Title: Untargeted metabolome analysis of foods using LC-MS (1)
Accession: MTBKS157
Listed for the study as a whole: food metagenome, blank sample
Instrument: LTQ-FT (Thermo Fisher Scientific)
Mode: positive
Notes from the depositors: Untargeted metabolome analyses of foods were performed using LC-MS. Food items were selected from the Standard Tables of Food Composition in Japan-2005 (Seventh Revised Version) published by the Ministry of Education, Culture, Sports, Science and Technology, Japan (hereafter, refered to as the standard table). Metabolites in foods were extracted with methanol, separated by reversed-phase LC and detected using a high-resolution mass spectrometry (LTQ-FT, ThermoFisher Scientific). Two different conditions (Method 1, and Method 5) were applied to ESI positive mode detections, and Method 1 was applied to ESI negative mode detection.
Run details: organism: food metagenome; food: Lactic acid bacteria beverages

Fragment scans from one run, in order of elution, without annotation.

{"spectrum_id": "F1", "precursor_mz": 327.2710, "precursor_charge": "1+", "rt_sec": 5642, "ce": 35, "mzs": [169.990,214.223,228.162,279.189,282.316,292.341,297.149,300.244,310.182,311.139], "intensities": [4,7,4,8,4,6,21,3,100,5]}

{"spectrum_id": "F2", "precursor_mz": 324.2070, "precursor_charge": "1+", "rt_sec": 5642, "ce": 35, "mzs": [268.223], "intensities": [100]}

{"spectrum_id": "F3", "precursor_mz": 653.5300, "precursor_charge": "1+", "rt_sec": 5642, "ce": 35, "mzs": [186.958,243.147,270.743,278.906,405.069,425.367,431.348,443.455,565.061,596.892,603.400,614.225,621.582,635.406,636.020], "intensities": [4,4,8,6,12,7,13,10,12,16,8,4,9,59,100]}

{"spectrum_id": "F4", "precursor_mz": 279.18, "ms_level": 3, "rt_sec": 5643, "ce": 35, "mzs": [95.058,96.818,102.050,109.145,121.330,133.062,135.157,136.972,139.174,149.024,154.804,168.904,177.193,183.021,190.872,193.125,196.998,203.113,209.352,219.190,221.174,235.262,237.139,243.154,251.039,261.246], "intensities": [9,9,4,4,4,14,8,5,3,14,16,9,8,39,13,10,9,78,10,6,100,26,27,11,9,65]}

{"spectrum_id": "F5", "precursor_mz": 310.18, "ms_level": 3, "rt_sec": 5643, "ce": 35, "mzs": [109.180,111.197,114.788,115.869,128.924,130.080,138.141,141.097,155.029,156.145,158.103,158.882,159.955,169.054,169.899,178.224,183.244,184.239,187.993,199.211,200.223,210.134,213.704,216.106,226.099,227.959,248.011,254.434,267.173,268.067,281.774,282.451,291.369,292.296,299.854], "intensities": [4,4,8,11,29,12,7,53,24,26,14,4,6,9,23,3,3,19,5,5,13,4,5,14,7,18,4,6,9,24,69,82,12,100,8]}

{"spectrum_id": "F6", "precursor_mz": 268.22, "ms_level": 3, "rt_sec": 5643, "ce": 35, "mzs": [212.144,252.163], "intensities": [100,7]}

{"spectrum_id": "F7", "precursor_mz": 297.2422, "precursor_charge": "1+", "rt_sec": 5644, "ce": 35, "mzs": [197.129,221.154,239.174,243.023,261.178,279.153], "intensities": [5,4,12,4,4,100]}

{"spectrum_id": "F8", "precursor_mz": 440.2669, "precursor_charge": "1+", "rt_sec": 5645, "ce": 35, "mzs": [149.131,176.206,176.994,207.099,225.006,237.272,241.229,264.220,267.256,281.044,327.248,338.111,340.154,345.202,346.364,353.179,354.002,357.286,362.337,394.287,404.424,422.226,423.438], "intensities": [4,8,4,5,3,6,4,6,5,5,6,4,6,9,10,4,7,10,8,16,6,100,28]}

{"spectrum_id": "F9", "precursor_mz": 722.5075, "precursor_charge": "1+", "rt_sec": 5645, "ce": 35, "mzs": [265.058,291.303,520.145,661.449,705.263,705.882], "intensities": [3,7,4,6,100,10]}

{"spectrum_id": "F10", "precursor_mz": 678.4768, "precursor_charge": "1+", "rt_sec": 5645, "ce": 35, "mzs": [221.256,291.257,484.933,622.223,642.418,661.284,661.916], "intensities": [8,5,5,3,5,100,5]}

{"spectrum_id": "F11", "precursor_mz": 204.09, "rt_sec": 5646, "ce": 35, "mzs": [95.952,109.921,113.984,125.904,127.031,137.916,144.002,145.068,150.045,156.061,162.161,168.016,185.998], "intensities": [11,3,37,41,8,20,100,11,5,17,5,81,29]}

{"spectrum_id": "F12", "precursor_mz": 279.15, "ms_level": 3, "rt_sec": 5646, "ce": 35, "mzs": [80.839,84.984,94.960,96.973,107.002,122.908,125.287,137.117,140.833,149.226,150.919,169.137,183.042,189.217,203.234,209.256,219.101,221.196,230.974,232.963,235.247,237.086,243.101,251.062,261.221,277.046], "intensities": [4,5,21,6,4,5,5,5,7,5,4,15,20,3,43,8,5,100,3,5,6,32,11,14,61,3]}

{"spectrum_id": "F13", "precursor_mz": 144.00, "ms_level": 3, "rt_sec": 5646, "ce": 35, "mzs": [83.983,125.942], "intensities": [3,100]}

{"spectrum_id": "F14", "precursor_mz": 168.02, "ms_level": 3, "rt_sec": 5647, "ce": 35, "mzs": [80.974,97.861,98.876,107.966,110.022,112.133,121.744,125.975,138.022,149.898], "intensities": [6,3,6,8,51,8,5,89,22,100]}

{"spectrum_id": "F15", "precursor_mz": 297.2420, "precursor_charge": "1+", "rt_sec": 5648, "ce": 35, "mzs": [196.997,239.161,279.174], "intensities": [5,11,100]}

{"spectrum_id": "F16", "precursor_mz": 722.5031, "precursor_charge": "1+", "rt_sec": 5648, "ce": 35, "mzs": [291.055,309.312,335.220,367.118,493.561,560.466,661.329,675.723,704.146,705.338], "intensities": [4,3,4,3,4,3,9,4,8,100]}

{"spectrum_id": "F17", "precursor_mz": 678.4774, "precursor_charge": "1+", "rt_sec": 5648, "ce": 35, "mzs": [252.898,335.315,535.189,617.198,660.819,661.431], "intensities": [4,5,4,13,10,100]}

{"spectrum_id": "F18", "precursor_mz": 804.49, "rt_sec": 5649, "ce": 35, "mzs": [292.205,311.152,373.298,445.385,520.964,523.295,550.262,553.374,683.351,699.091,742.206,743.166,769.067,776.888,786.405,787.431], "intensities": [5,4,6,4,6,12,6,3,16,4,4,6,4,5,6,100]}

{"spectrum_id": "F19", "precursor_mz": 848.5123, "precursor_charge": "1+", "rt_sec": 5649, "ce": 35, "mzs": [330.346,351.242,353.141,359.204,373.445,404.153,466.386,485.274,491.295,493.426,577.026,626.740,632.363,637.310,704.279,727.283,728.723,764.476,769.466,793.999,798.838,831.390], "intensities": [4,6,4,4,12,7,3,9,7,11,4,10,11,9,4,20,12,11,6,14,4,100]}

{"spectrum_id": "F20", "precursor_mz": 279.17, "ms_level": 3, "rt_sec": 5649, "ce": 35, "mzs": [94.891,97.011,109.058,119.015,120.924,122.810,135.121,147.097,149.252,155.076,161.199,165.053,168.920,177.257,181.170,183.072,195.303,203.177,219.138,221.163,235.155,237.234,241.341,243.283,261.183], "intensities": [13,4,6,7,5,3,4,6,5,12,4,4,12,11,3,16,4,30,7,100,4,25,5,16,46]}

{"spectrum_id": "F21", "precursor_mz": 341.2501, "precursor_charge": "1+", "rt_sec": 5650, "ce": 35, "mzs": [159.062,173.106,211.053,295.338,299.198,305.204,323.343], "intensities": [3,6,3,5,5,5,100]}

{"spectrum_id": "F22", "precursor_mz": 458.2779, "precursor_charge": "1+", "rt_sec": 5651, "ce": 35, "mzs": [201.176,205.040,227.948,292.969,301.026,335.311,349.396,353.164,355.128,367.042,380.222,390.390,393.998,412.011,412.735,422.871,429.333,431.415,440.209,441.282], "intensities": [4,9,4,5,3,5,11,4,4,14,5,5,8,5,5,17,8,7,100,53]}

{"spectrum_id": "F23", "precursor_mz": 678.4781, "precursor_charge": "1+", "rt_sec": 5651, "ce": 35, "mzs": [397.445,421.923,465.103,473.372,513.473,529.591,600.151,617.619,661.451], "intensities": [13,9,21,29,21,5,10,26,100]}

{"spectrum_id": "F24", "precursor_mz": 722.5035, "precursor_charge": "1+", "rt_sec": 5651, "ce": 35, "mzs": [265.012,279.088,291.181,335.097,410.259,425.365,562.435,579.524,604.706,617.049,686.256,704.738,705.417], "intensities": [3,5,8,12,10,3,12,8,3,4,7,30,100]}

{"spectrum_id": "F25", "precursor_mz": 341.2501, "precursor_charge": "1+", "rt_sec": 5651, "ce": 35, "mzs": [249.217,325.286], "intensities": [3,100]}

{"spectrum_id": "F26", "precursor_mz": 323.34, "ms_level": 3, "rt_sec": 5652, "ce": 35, "mzs": [143.035,149.105,150.828,155.008,161.110,163.186,169.130,183.007,205.222,211.033,219.429,227.023,239.150,245.151,247.385,251.274,257.333,261.097,281.331,287.481,295.403,305.187], "intensities": [10,10,4,22,8,4,37,39,4,5,4,4,4,11,19,5,5,6,5,4,19,100]}

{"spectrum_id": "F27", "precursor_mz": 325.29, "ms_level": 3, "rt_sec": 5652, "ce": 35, "mzs": [95.104,121.155,129.015,149.437,156.108,169.107,171.399,185.504,195.268,209.163,211.282,237.059,247.108,249.243,266.486,279.154,283.219,297.300,307.419], "intensities": [11,14,17,5,4,7,6,5,6,10,4,29,41,12,4,4,3,10,100]}

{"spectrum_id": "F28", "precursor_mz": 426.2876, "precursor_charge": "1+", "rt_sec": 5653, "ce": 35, "mzs": [141.085,157.021,185.017,210.949,217.072,234.073,239.099,263.155,281.073,287.107,297.262,312.324,327.322,335.861,341.268,356.354,357.217,369.754,371.382,373.278,377.339,380.155,381.304,385.369,390.251,391.218,394.358,395.313,405.107,408.141,409.161], "intensities": [9,4,7,9,6,4,11,4,5,5,8,3,5,6,8,9,3,4,7,3,3,9,6,15,17,13,3,23,10,100,22]}

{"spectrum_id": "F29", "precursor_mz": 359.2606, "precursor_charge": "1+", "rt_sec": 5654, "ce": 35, "mzs": [251.269,265.324,323.206,341.230], "intensities": [34,14,6,100]}

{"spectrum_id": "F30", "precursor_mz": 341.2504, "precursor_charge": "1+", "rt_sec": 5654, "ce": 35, "mzs": [143.058,159.007,173.018,211.118,245.250,247.291,299.160,305.193,323.304], "intensities": [3,4,4,4,3,8,4,8,100]}

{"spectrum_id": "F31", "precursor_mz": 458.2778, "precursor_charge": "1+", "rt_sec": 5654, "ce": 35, "mzs": [190.143,205.245,281.132,312.388,314.127,315.278,331.204,351.225,363.699,367.161,391.380,397.406,399.247,401.144,405.028,407.322,409.472,410.332,412.370,416.138,423.239,427.367,439.371,440.199,441.307,451.209], "intensities": [23,10,8,8,7,8,15,3,14,5,12,6,9,16,19,14,19,6,11,4,8,14,15,100,8,5]}

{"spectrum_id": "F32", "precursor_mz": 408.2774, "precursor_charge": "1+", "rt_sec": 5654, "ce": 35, "mzs": [122.902,141.045,181.175,188.932,202.900,204.981,206.239,214.938,216.928,219.093,231.039,249.313,250.722,253.940,265.333,279.143,280.784,282.264,283.327,285.316,286.930,302.059,337.166,341.359,350.392,351.769,354.973,357.286,358.754,359.445,362.277,363.055,367.386,372.989,373.688,389.761], "intensities": [12,8,6,6,6,9,11,11,16,7,8,8,9,17,8,9,8,7,15,18,12,7,8,55,7,23,45,13,100,42,28,8,27,15,10,25]}

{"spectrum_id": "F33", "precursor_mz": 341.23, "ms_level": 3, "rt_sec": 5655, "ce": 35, "mzs": [107.129,110.531,120.919,123.041,135.151,145.040,149.041,150.808,152.972,158.936,163.272,172.941,179.133,187.014,201.298,203.149,215.245,233.240,243.257,247.156,251.284,253.133,257.207,259.190,285.683,323.292], "intensities": [5,4,9,6,22,9,22,4,5,18,10,10,11,12,3,8,5,100,3,26,70,11,15,4,6,59]}

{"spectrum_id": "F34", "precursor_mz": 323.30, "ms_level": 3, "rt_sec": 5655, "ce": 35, "mzs": [109.148,120.880,129.137,140.910,148.945,150.941,153.093,155.086,165.029,167.067,169.046,183.189,191.145,193.029,197.039,203.015,239.383,241.129,245.075,245.695,247.192,253.195,257.389,263.254,281.323,287.195,295.223,303.223,305.295], "intensities": [5,4,4,4,4,3,5,6,12,7,38,35,8,7,15,5,3,4,5,3,14,6,9,5,5,5,9,3,100]}

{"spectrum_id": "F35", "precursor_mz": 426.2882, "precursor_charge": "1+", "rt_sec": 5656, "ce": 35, "mzs": [146.867,151.153,203.139,209.125,240.297,245.257,255.941,263.049,271.257,281.335,284.008,299.020,303.316,312.128,313.117,335.935,339.160,345.400,358.792,360.988,368.302,377.115,378.073,379.281,384.118,385.131,393.443,398.151,408.203,409.315,411.232], "intensities": [10,10,4,7,7,18,4,15,4,15,9,8,5,5,5,7,26,7,11,5,7,4,7,8,5,7,6,7,100,10,8]}

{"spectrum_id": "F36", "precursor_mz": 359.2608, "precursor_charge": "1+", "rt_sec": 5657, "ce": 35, "mzs": [251.168,265.314,341.331], "intensities": [23,8,100]}

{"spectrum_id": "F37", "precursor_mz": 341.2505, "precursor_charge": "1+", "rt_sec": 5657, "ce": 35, "mzs": [143.126,158.956,169.013,172.960,305.169,323.340], "intensities": [4,3,4,6,5,100]}

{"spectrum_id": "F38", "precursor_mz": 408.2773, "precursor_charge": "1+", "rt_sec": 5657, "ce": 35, "mzs": [148.997,153.083,159.050,168.942,176.832,189.148,217.059,248.961,312.297,337.108,341.187,358.830,359.444,371.242,377.132,388.335], "intensities": [14,18,22,38,9,27,60,44,29,26,12,33,42,30,100,26]}

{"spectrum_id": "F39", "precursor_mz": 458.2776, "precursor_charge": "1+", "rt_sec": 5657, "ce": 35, "mzs": [140.886,145.168,148.126,164.919,168.815,183.217,183.876,187.084,207.138,211.044,225.820,263.072,265.203,283.216,312.108,325.301,326.373,364.227,367.223,369.022,371.875,383.087,399.308,406.903,409.116,411.442,412.491,413.312,416.843,425.657,426.324,427.241,439.917,440.661,441.293,448.988], "intensities": [5,5,7,8,15,6,3,4,14,6,6,6,9,4,4,3,9,13,12,8,17,4,11,14,13,5,10,10,8,31,8,11,100,4,35,9]}

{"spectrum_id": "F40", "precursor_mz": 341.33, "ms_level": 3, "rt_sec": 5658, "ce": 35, "mzs": [102.940,120.880,133.027,135.125,159.005,173.071,191.092,201.270,214.224,217.218,225.453,233.190,245.095,247.242,251.233,259.193,260.900,275.193,293.892,313.381,323.364], "intensities": [14,7,13,9,52,33,11,14,7,33,24,98,7,17,100,16,4,3,8,5,44]}
